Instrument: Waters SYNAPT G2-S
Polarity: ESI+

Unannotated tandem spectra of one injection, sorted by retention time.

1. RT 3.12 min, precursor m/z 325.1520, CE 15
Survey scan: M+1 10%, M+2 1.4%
105.948:69 116.933:67 131.085:94 133.981:98 156.891:63 159.011:75 201.071:100 237.849:65 246.079:63 281.075:98

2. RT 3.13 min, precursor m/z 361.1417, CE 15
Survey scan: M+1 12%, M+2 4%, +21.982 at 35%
133.077:57 185.080:61 203.086:75 226.964:64 233.989:85 244.060:71 259.075:93 346.111:59 353.855:100 361.139:71

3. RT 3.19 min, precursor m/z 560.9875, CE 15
145.101:83 175.979:100 185.166:66 244.062:66 252.147:66 369.057:72 384.106:75 476.094:68 487.194:66 520.148:98

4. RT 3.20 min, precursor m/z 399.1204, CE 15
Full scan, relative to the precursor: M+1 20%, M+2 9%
135.013:92 174.182:66 223.092:94 225.031:96 254.072:78 260.999:66 288.075:86 307.085:100 319.385:100 399.119:78

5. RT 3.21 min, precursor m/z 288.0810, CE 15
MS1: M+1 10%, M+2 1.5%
130.063:70 150.090:87 158.060:100 166.977:67 201.987:57 210.873:97 215.126:76 233.101:55 246.103:58 274.105:78

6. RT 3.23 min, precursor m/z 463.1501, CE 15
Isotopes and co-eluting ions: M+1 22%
130.085:3 219.749:5 287.052:6 287.121:100 287.736:3 288.126:20 289.134:16 295.676:3 363.338:4 419.969:3

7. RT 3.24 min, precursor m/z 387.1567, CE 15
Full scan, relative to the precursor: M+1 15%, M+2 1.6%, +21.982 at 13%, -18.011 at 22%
121.101:21 145.101:17 149.022:78 177.933:16 211.129:100 217.024:15 246.056:23 294.789:18 330.097:22 387.154:57

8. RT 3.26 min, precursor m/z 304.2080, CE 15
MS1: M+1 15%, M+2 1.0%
103.038:9 125.094:11 129.076:8 144.100:52 145.048:14 168.012:6 198.018:10 213.078:6 227.127:14 304.207:100

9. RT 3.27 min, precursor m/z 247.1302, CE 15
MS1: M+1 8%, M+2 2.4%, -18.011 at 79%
117.059:34 130.071:36 132.079:49 132.904:100 143.070:43 145.073:39 147.079:81 149.906:49 167.916:35 188.063:32

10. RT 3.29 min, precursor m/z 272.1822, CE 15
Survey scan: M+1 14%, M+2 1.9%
111.080:49 129.089:25 143.973:20 144.100:100 145.104:39 146.842:20 213.112:61 245.067:25 252.782:28 272.185:80

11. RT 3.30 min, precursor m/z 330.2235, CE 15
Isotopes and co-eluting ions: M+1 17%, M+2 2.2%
123.113:25 144.102:48 168.042:22 193.079:25 206.992:24 212.866:19 227.015:19 253.142:24 270.170:18 330.222:100

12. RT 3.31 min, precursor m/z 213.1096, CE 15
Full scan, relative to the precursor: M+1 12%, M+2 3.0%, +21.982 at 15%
128.062:62 133.101:52 143.083:58 144.966:92 147.995:38 151.051:43 153.076:58 157.061:65 160.052:100 197.057:43
